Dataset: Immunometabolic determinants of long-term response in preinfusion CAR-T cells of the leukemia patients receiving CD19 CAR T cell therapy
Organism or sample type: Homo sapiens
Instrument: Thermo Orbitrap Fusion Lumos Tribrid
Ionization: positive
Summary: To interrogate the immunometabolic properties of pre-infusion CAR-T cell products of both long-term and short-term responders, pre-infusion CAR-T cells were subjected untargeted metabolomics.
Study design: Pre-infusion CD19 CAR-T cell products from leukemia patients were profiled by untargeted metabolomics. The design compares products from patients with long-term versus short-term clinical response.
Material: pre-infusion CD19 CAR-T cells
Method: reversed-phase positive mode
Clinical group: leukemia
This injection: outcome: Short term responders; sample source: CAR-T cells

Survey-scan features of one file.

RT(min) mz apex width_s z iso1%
8.51 490.818 1.7e5 6 - -
8.52 355.230 2.2e5 28 - -
8.52 606.554 1.5e5 28 - -
8.53 526.293 6.4e5 3 1 29
8.53 601.322 3.5e5 3 1 25
8.53 734.528 3.2e5 3 1 39
8.53 623.304 2.5e5 3 - -
8.53 226.952 2.0e5 10 - -
8.54 219.196 2.9e5 3 - -
8.54 404.389 1.8e5 3 - -
8.55 690.500 5.7e5 3 1 45
8.55 110.071 2.6e5 6 - -
8.56 369.183 1.0e6 3 1 21
8.56 646.474 9.8e5 3 1 28
8.56 124.052 9.3e5 3 - -
8.56 123.055 8.3e5 8 - -
8.56 140.082 4.1e5 3 - -
8.56 113.071 3.4e5 3 - -
8.56 360.362 2.5e5 2 - -
8.56 555.045 2.2e5 2 - -
8.56 727.632 1.7e5 22 - -
8.56 569.720 1.6e5 2 3 52
8.56 202.089 1.5e5 7 - -
8.56 313.120 1.5e5 2 - -
8.57 178.284 7.3e5 7 - -
8.57 325.201 5.1e5 3 1 23
8.57 430.389 3.1e5 3 - -
8.57 241.211 1.5e5 22 - -
8.58 602.448 1.3e6 3 1 34
8.58 540.369 2.9e5 2 3 84
8.58 126.102 2.4e5 8 - -
8.58 111.092 2.3e5 7 - -
8.58 128.118 1.7e5 4 - -
8.59 502.293 1.4e6 3 1 29
8.59 361.274 3.5e5 3 - -
8.59 729.647 1.5e5 41 - -
8.60 558.421 1.4e6 3 1 35
8.60 750.464 1.2e6 3 1 46
8.60 755.419 4.3e5 5 1 41
8.60 525.694 2.7e5 3 3 62
8.60 435.779 2.6e5 7 2 54
8.61 496.342 3.8e5 4 3 65
8.61 428.374 3.6e5 3 1 34
8.61 757.511 1.9e5 3 - -
8.61 748.528 1.5e5 23 1 55
8.62 124.052 8.1e5 3 - -
8.62 511.019 3.2e5 3 3 64
8.62 735.498 2.1e5 3 2 125
8.63 124.087 1.4e6 2 - -
8.63 713.485 6.3e5 3 2 56
8.63 453.342 2.3e5 3 - -
8.63 481.668 2.0e5 3 3 53
8.63 312.363 2.1e5 3 - -
8.64 691.472 6.9e5 3 2 68
8.64 409.316 3.5e5 3 - -
8.65 382.316 1.4e6 3 1 20
8.65 365.289 6.3e5 4 1 20
8.65 317.151 3.0e5 4 - -
8.66 321.264 9.0e5 3 1 19
8.66 669.459 8.2e5 4 2 72
8.66 338.290 6.8e5 3 1 16
8.66 277.237 6.0e5 3 - -
8.66 294.264 3.1e5 3 - -
8.66 546.354 2.4e5 13 - -
8.67 647.446 1.3e6 3 2 70
8.67 451.231 3.2e5 3 - -
8.67 790.588 2.7e5 5 1 61
8.68 936.552 5.3e5 3 1 40
8.68 115.075 3.3e5 3 - -
8.68 493.335 2.6e5 38 1 37
8.69 139.988 1.3e6 8 - -
8.69 112.018 5.7e5 86 - -
8.69 178.283 5.2e5 7 - -
8.69 447.348 3.9e5 3 1 28
8.69 413.230 2.3e5 2 - -
8.69 836.615 2.0e5 24 - -
8.69 941.508 1.8e5 4 - -
8.70 387.290 1.6e5 3 - -
8.71 528.309 8.2e5 3 1 23
8.71 594.906 3.0e5 2 - -
8.71 335.220 2.6e5 3 - -
8.71 776.578 2.0e5 11 - -
8.71 636.424 1.5e5 9 1 51
8.71 297.243 1.1e6 3 1 21
8.71 279.232 7.9e5 4 1 26
8.71 572.893 2.5e5 2 - -
8.71 367.246 1.8e5 3 - -
8.71 243.202 1.7e5 16 - -
8.72 111.020 8.9e5 4 - -
8.72 311.222 3.6e5 3 - -
8.73 544.340 4.7e5 4 1 26
8.73 550.880 2.4e5 3 - -
8.74 139.988 1.1e6 2 - -
8.74 111.092 7.2e5 2 - -
8.74 126.103 6.0e5 2 - -
8.74 140.082 4.5e5 9 - -
8.74 128.118 4.4e5 5 - -
8.74 528.867 3.3e5 3 2 65
8.74 1056.724 3.3e5 2 - -
8.74 112.087 3.1e5 6 - -
8.74 155.129 2.5e5 7 - -
8.74 165.113 1.7e5 3 - -
8.74 1100.751 1.5e5 3 - -
8.74 138.102 1.5e5 7 - -
8.75 200.201 4.4e5 6 - -
8.75 223.188 1.7e5 28 - -
8.76 506.853 3.3e5 3 - -
8.77 399.193 2.8e5 3 - -
8.78 968.673 4.6e5 4 1 54
8.78 111.092 4.3e5 8 - -
8.78 282.279 4.1e5 4 1 25
8.78 484.841 3.6e5 3 2 60
8.78 153.113 2.8e5 11 - -
8.78 269.211 2.2e5 3 - -
8.78 251.201 2.0e5 4 - -
8.78 580.442 1.5e5 3 - -
8.79 267.172 9.0e5 3 1 11
8.80 243.195 1.0e6 36 1 21
8.80 924.646 8.7e5 3 1 46
8.80 880.620 8.6e5 4 1 48
8.80 462.827 3.7e5 3 2 58
8.80 271.227 2.5e5 5 - -
8.80 760.647 2.1e5 27 - -
8.81 440.814 3.3e5 3 2 51
8.81 740.465 1.6e5 3 - -
8.81 139.988 1.1e6 4 - -
8.81 272.222 4.2e5 4 - -
8.81 637.319 3.4e5 3 - -
8.81 163.098 2.3e5 8 - -
8.81 525.181 2.1e5 3 - -
8.82 111.020 1.0e6 6 - -
8.82 235.169 6.5e5 4 1 19
8.82 615.338 5.7e5 3 1 39
8.82 429.089 3.4e5 7 1 35
8.82 249.185 2.3e5 3 - -
8.82 367.246 1.9e5 2 - -
8.82 696.438 1.5e5 3 - -
8.82 447.100 1.5e5 5 - -
8.83 204.138 1.4e6 3 1 12
8.83 836.595 1.0e6 3 1 48
8.83 418.801 2.1e5 3 2 60
8.83 764.479 2.1e5 3 - -
8.85 296.259 2.0e5 5 - -
8.85 241.217 1.9e5 16 - -
8.87 221.117 1.8e5 3 - -
8.88 139.988 1.2e6 4 - -
8.88 530.288 3.5e5 3 - -
8.88 241.187 2.0e5 22 - -
8.89 124.052 7.6e5 11 - -
8.90 848.631 6.8e5 5 1 46
8.90 243.205 2.5e5 34 - -
8.90 687.489 1.8e5 3 - -
8.91 139.988 1.0e6 5 - -
8.91 111.020 8.1e5 3 - -
8.91 520.340 2.3e5 3 - -
8.91 399.358 1.9e5 5 - -
8.92 752.518 1.5e5 3 - -
8.93 298.274 4.6e5 4 - -
8.93 163.075 4.1e5 5 - -
8.93 355.225 3.9e5 3 - -
8.93 394.329 3.3e5 3 - -
8.93 214.217 3.2e5 4 - -
8.93 413.230 2.7e5 3 - -
8.93 372.347 1.8e5 2 - -
8.94 111.020 8.6e5 3 - -
8.94 178.285 6.6e5 7 - -
8.94 708.490 2.1e5 2 - -
8.94 354.337 2.0e5 3 - -
8.94 599.437 1.8e5 3 - -
8.94 498.400 1.6e5 3 - -
8.95 429.089 3.8e5 3 1 43
8.96 447.100 1.5e5 3 - -
8.97 664.461 2.0e5 4 - -
8.98 620.437 1.7e5 3 - -
8.99 511.384 2.6e5 4 - -
8.99 443.277 1.6e5 2 - -
9.00 277.180 3.6e5 3 - -
9.00 262.144 2.7e5 3 - -
9.00 467.358 4.3e5 3 - -
9.00 576.411 2.1e5 3 - -
9.01 139.988 1.0e6 3 - -
9.01 116.053 9.6e5 8 - -
9.01 421.233 9.0e5 3 1 18
9.01 457.304 3.6e5 2 - -
9.01 532.385 2.3e5 2 - -
9.02 111.020 9.4e5 7 - -
9.02 423.332 5.9e5 3 1 21
9.02 445.313 1.9e5 2 - -
9.03 379.306 9.7e5 3 1 24
9.03 401.287 1.8e5 4 - -
9.04 355.284 1.3e6 3 1 14
9.04 352.306 1.3e6 3 1 22
9.04 395.277 1.1e6 3 1 28
9.04 488.358 2.9e5 3 - -
9.04 444.332 1.8e5 3 - -
9.04 373.295 1.7e5 3 - -
9.05 139.988 1.1e6 4 - -
9.05 357.262 1.8e5 5 - -
9.05 284.240 1.5e5 17 - -
9.06 291.253 1.1e6 3 1 21
9.06 308.280 6.1e5 3 - -
9.06 413.308 1.6e5 26 - -
9.06 313.236 1.6e5 5 - -
9.06 400.306 1.5e5 3 - -
9.08 200.201 2.0e5 6 - -
9.08 226.098 1.7e5 3 - -
9.08 456.335 1.6e5 3 - -
9.09 258.243 3.3e5 8 - -
9.09 454.293 2.0e5 3 - -
9.10 629.353 4.5e5 3 1 32
9.10 651.336 2.0e5 2 - -
9.11 394.329 1.9e5 2 - -
9.12 906.672 8.7e5 5 1 61
9.12 113.071 5.9e5 5 - -
9.12 462.353 4.4e5 5 2 64
9.12 357.282 3.3e5 33 - -
9.12 530.325 3.0e5 4 1 35
9.12 453.840 2.4e5 4 2 69
9.12 361.222 2.2e5 3 - -
9.12 874.574 2.0e5 2 - -
9.12 126.102 7.2e5 3 - -
9.12 214.217 1.7e5 12 - -
9.12 828.551 1.6e5 26 - -
9.13 139.988 1.1e6 7 - -
9.13 223.064 1.0e6 4 - -
9.13 297.083 8.8e5 3 - -
9.13 149.023 7.0e5 4 - -
9.13 178.286 6.4e5 4 - -
9.13 389.112 5.4e5 2 - -
9.13 279.159 5.3e5 5 1 16
9.13 213.167 3.0e5 30 - -
9.13 149.045 2.2e5 4 - -
9.13 202.088 1.6e5 12 - -
9.14 153.113 7.2e5 4 - -
9.14 128.118 6.9e5 4 - -
9.14 112.087 5.7e5 4 - -
9.14 155.129 3.9e5 5 - -
9.15 786.520 1.8e5 3 - -
9.16 140.082 9.3e5 6 - -
9.17 163.098 6.9e5 4 - -
9.17 341.287 4.9e5 26 - -
9.17 776.579 3.6e5 2 1 64
9.17 323.277 3.3e5 22 - -
9.17 674.505 3.1e5 4 - -
9.17 351.253 2.0e5 4 - -
9.17 212.143 1.7e5 3 - -
9.17 379.265 1.6e5 20 - -
9.18 178.283 7.1e5 3 - -
9.18 456.335 1.9e5 3 - -
9.18 852.730 1.7e5 17 - -
9.19 630.479 4.2e5 3 1 34
9.19 373.295 1.6e5 2 - -
9.20 355.284 9.1e5 4 1 18
9.20 395.277 8.4e5 4 - -
9.20 368.425 3.9e5 3 - -
9.21 586.453 3.9e5 3 - -
9.21 502.349 1.6e5 4 - -
9.21 434.322 1.6e5 3 - -
9.21 255.232 1.5e5 13 - -
9.21 342.290 1.5e5 18 - -
9.23 111.020 1.1e6 2 - -
9.23 139.988 9.6e5 8 - -
9.23 345.264 7.4e5 6 1 18
9.23 365.287 4.5e5 34 1 23
9.23 362.290 2.7e5 4 - -
9.23 202.089 1.9e5 7 - -
9.23 748.526 1.6e5 13 - -
9.24 805.555 7.5e5 52 - -
9.24 367.246 5.9e5 4 - -
9.24 542.427 4.1e5 4 1 41
9.24 480.335 2.0e5 3 - -
9.24 753.562 1.7e5 9 - -
9.24 792.552 1.6e5 21 - -
9.24 900.801 1.5e5 15 - -
9.24 785.653 1.2e6 22 - -
9.24 811.669 1.1e6 26 1 48
9.24 787.668 7.7e5 22 - -
9.24 750.544 5.2e5 20 - -
9.24 762.557 5.0e5 2 - -
9.24 725.531 4.6e5 23 - -
9.24 760.647 3.5e5 12 - -
9.24 522.356 2.4e5 2 - -
9.24 273.206 2.3e5 6 - -
9.24 898.610 2.0e5 3 - -
9.24 760.634 1.6e5 12 - -
9.24 480.309 1.5e5 3 - -
9.25 498.400 3.5e5 3 - -
9.26 718.533 7.2e5 3 1 39
9.26 854.579 3.2e5 4 1 48
9.26 405.319 2.1e5 3 - -
9.27 355.284 1.4e6 3 1 27
9.27 395.277 1.2e6 3 1 28
9.27 228.232 6.5e5 7 1 15
9.27 454.374 3.9e5 3 - -
9.27 390.322 3.0e5 3 - -
9.27 373.295 2.1e5 3 - -
9.27 337.274 2.1e5 6 - -
9.27 328.321 1.8e5 5 - -
9.28 674.505 8.2e5 5 1 38
9.28 546.489 4.8e5 3 1 42
9.28 269.230 1.6e5 27 - -
9.31 507.369 2.2e5 3 - -
9.32 130.159 1.4e6 11 1 7
9.32 416.353 9.2e5 3 - -
9.32 766.532 8.6e5 3 1 44
9.32 722.506 8.2e5 4 1 44
9.32 482.861 7.0e5 4 2 61
9.32 801.684 6.8e5 17 1 30
9.32 123.080 6.4e5 5 - -
9.32 550.629 5.2e5 12 - -
9.32 353.287 4.8e5 19 1 25
9.32 383.298 3.9e5 25 - -
9.32 339.345 2.9e5 8 - -
9.32 526.396 2.7e5 2 - -
9.32 810.557 2.6e5 4 1 75
9.32 347.277 2.2e5 13 - -
9.32 474.347 1.9e5 5 - -
9.32 689.560 1.5e5 25 - -
9.33 812.615 1.4e6 4 1 46
9.33 780.554 1.3e6 8 1 40
9.33 829.745 1.0e6 8 - -
9.33 720.591 1.0e6 9 1 49
9.33 814.631 9.9e5 20 1 50
9.33 800.617 9.7e5 9 1 45
9.33 759.638 9.0e5 22 1 15
9.33 830.568 8.9e5 22 1 60
9.33 744.554 8.7e5 17 1 38
9.33 675.544 8.7e5 28 1 34
9.33 730.539 8.6e5 8 1 45
9.33 772.585 8.5e5 8 1 52
9.33 706.538 7.9e5 16 1 42
9.33 748.584 7.7e5 8 1 40
9.33 701.560 7.2e5 19 1 44
9.33 768.591 6.9e5 5 1 56
9.33 836.615 6.0e5 9 1 46
9.33 858.599 5.7e5 5 1 57
9.33 772.622 5.5e5 17 1 45
9.33 184.073 5.5e5 14 - -
9.33 754.538 5.4e5 3 1 47
9.33 731.607 5.3e5 22 1 35
9.33 720.554 4.8e5 9 1 52
9.33 878.699 4.6e5 8 1 49
9.33 801.724 4.6e5 3 - -
9.33 650.440 4.5e5 9 1 46
9.33 768.553 4.4e5 24 1 54
9.33 770.568 4.3e5 12 1 51
9.33 794.606 4.2e5 4 1 41
9.33 325.292 4.0e5 8 - -
9.33 838.630 3.7e5 3 1 48
9.33 858.770 3.5e5 8 - -
9.33 856.584 3.5e5 10 1 70
9.33 794.568 3.4e5 10 1 50
9.33 796.622 3.1e5 9 1 53
9.33 828.737 3.1e5 5 - -
9.33 718.574 3.0e5 3 1 52
9.33 744.591 2.9e5 6 - -
9.33 705.526 2.8e5 4 - -
9.33 800.713 2.6e5 9 - -
9.33 799.669 2.6e5 22 - -
9.33 678.507 2.3e5 20 - -
9.33 796.582 2.3e5 27 1 62
9.33 792.589 2.3e5 7 - -
9.33 142.159 2.2e5 4 - -
9.33 622.481 2.1e5 4 - -
9.33 778.537 2.1e5 6 - -
9.33 485.356 1.9e5 4 - -
9.33 798.637 1.9e5 9 - -
9.33 790.575 1.8e5 13 - -
9.33 766.574 1.8e5 7 - -
9.33 791.576 1.7e5 3 - -
9.33 729.591 1.7e5 6 - -
9.33 798.600 1.5e5 5 - -
9.33 286.256 1.1e6 14 - -
9.33 724.528 9.9e5 38 - -
9.33 512.468 3.8e5 4 - -
9.33 438.298 3.1e5 4 - -
9.33 751.547 2.4e5 22 - -
9.33 798.564 1.9e5 5 - -
9.34 678.478 7.8e5 4 1 36
9.34 192.124 3.0e5 5 - -
9.34 525.400 2.0e5 3 - -
9.34 463.343 1.6e5 4 - -
9.34 202.088 1.5e5 7 - -
9.35 494.812 9.2e5 3 - -
9.35 113.964 6.0e5 31 - -
9.35 324.290 1.9e5 8 - -
9.35 490.818 1.7e5 5 - -
9.36 244.246 1.2e6 24 - -
9.36 270.242 4.0e5 20 - -
9.36 660.396 3.2e5 3 - -
9.37 140.082 1.3e6 7 - -
9.37 111.092 1.2e6 5 - -
9.37 113.071 1.1e6 4 - -
9.37 110.071 9.9e5 10 - -
9.37 153.113 9.2e5 5 - -
9.37 163.098 7.7e5 10 - -
9.37 151.098 7.3e5 5 - -
9.37 634.453 7.1e5 4 1 37
9.37 138.102 5.0e5 4 - -
9.37 481.374 2.6e5 3 - -
